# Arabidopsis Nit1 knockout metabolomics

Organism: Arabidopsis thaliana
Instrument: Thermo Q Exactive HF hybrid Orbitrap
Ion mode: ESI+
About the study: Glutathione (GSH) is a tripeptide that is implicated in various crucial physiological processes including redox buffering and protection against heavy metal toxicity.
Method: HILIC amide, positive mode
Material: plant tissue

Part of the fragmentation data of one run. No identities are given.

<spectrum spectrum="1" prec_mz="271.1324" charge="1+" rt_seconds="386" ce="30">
<masses>58.065 76.076 196.064 271.133</masses>
<heights>23.9 95.0 100.0 2.4</heights>
</spectrum>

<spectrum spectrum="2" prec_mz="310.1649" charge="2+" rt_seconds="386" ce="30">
<masses>58.065 59.073 92.552 114.565 126.068 144.102 170.058 175.039 185.141 207.066 229.131 251.092 252.095 310.165 332.126 333.128</masses>
<heights>7.4 16.7 7.6 16.6 16.0 10.8 4.1 1.3 5.0 1.9 7.1 57.0 4.3 100.0 58.3 7.0</heights>
</spectrum>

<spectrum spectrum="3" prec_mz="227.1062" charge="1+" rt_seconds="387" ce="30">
<masses>196.064</masses>
<heights>100.0</heights>
</spectrum>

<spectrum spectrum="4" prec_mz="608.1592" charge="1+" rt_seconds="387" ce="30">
<masses>218.046 413.102</masses>
<heights>100.0 8.0</heights>
</spectrum>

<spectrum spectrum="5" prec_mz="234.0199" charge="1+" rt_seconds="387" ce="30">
<masses>213.074 234.020</masses>
<heights>3.2 100.0</heights>
</spectrum>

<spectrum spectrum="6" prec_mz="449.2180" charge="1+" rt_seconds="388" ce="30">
<masses>194.129 195.113 237.135 254.161</masses>
<heights>2.7 17.4 2.2 100.0</heights>
</spectrum>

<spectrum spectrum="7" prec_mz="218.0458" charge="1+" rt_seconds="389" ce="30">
<masses>114.092 218.046</masses>
<heights>1.8 100.0</heights>
</spectrum>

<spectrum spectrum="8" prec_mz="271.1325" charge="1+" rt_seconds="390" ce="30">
<masses>58.065 76.076 196.064 271.131</masses>
<heights>20.1 100.0 97.5 2.0</heights>
</spectrum>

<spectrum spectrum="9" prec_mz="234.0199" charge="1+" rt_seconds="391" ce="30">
<masses>234.020 234.094</masses>
<heights>100.0 1.1</heights>
</spectrum>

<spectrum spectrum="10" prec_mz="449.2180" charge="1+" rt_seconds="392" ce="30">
<masses>195.113 254.161 303.051</masses>
<heights>12.8 100.0 3.8</heights>
</spectrum>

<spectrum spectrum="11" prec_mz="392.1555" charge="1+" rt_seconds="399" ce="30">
<masses>81.034 133.972 146.060 174.056 196.064 197.067 228.941 295.959 328.233</masses>
<heights>11.9 6.9 15.0 9.2 100.0 96.0 7.4 8.1 8.6</heights>
</spectrum>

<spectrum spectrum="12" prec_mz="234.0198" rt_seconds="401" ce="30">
<masses>170.100 234.020</masses>
<heights>2.1 100.0</heights>
</spectrum>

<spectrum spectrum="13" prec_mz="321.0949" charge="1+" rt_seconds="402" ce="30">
<masses>128.110 174.055 174.088 321.095</masses>
<heights>1.1 16.9 5.8 100.0</heights>
</spectrum>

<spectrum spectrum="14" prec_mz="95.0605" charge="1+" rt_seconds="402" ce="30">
<masses>68.050 95.060</masses>
<heights>15.1 100.0</heights>
</spectrum>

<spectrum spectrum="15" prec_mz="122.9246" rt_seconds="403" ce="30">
<masses>80.049 118.954</masses>
<heights>100.0 87.7</heights>
</spectrum>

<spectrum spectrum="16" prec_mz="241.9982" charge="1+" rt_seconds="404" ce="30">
<masses>241.998</masses>
<heights>100.0</heights>
</spectrum>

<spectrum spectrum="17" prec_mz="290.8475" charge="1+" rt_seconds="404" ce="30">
<masses>122.925 206.886</masses>
<heights>100.0 8.8</heights>
</spectrum>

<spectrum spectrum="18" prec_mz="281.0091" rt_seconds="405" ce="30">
<masses>112.896 122.925 136.076 281.009</masses>
<heights>100.0 8.4 9.7 80.4</heights>
</spectrum>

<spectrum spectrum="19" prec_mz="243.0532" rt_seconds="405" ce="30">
<masses>60.751 243.050</masses>
<heights>37.2 100.0</heights>
</spectrum>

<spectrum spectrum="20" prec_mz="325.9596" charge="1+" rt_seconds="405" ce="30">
<masses>241.998</masses>
<heights>100.0</heights>
</spectrum>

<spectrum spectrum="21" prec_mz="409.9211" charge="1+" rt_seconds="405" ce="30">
<masses>241.998</masses>
<heights>100.0</heights>
</spectrum>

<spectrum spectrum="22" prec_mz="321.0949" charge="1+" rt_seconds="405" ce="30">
<masses>52.987 88.081 273.704 321.095</masses>
<heights>1.1 1.1 1.0 100.0</heights>
</spectrum>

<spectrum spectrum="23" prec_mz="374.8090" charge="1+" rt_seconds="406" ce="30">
<masses>122.925 206.886</masses>
<heights>100.0 39.0</heights>
</spectrum>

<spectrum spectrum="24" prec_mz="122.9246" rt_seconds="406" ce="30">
<masses>53.617 62.908 65.666 71.297 109.635</masses>
<heights>86.4 91.8 90.9 88.7 100.0</heights>
</spectrum>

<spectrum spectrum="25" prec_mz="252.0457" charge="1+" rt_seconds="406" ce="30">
<masses>60.582 62.578 63.013 67.599 75.580 106.541 126.866 195.413 197.146 219.541</masses>
<heights>45.3 44.2 45.9 47.7 51.1 45.6 49.7 46.4 51.7 100.0</heights>
</spectrum>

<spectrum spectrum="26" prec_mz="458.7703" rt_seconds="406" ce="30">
<masses>122.925 206.886 290.847</masses>
<heights>100.0 55.4 6.1</heights>
</spectrum>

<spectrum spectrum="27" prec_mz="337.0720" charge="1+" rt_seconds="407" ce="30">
<masses>273.074 337.072</masses>
<heights>1.7 100.0</heights>
</spectrum>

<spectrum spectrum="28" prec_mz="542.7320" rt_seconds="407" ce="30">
<masses>122.925 133.101 137.096 191.143 206.886 290.847</masses>
<heights>100.0 9.5 4.6 7.6 80.5 30.7</heights>
</spectrum>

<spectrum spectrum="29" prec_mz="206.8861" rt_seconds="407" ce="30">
<masses>122.925</masses>
<heights>100.0</heights>
</spectrum>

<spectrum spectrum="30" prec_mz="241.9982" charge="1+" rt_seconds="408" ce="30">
<masses>124.973 199.217 241.998</masses>
<heights>0.8 0.9 100.0</heights>
</spectrum>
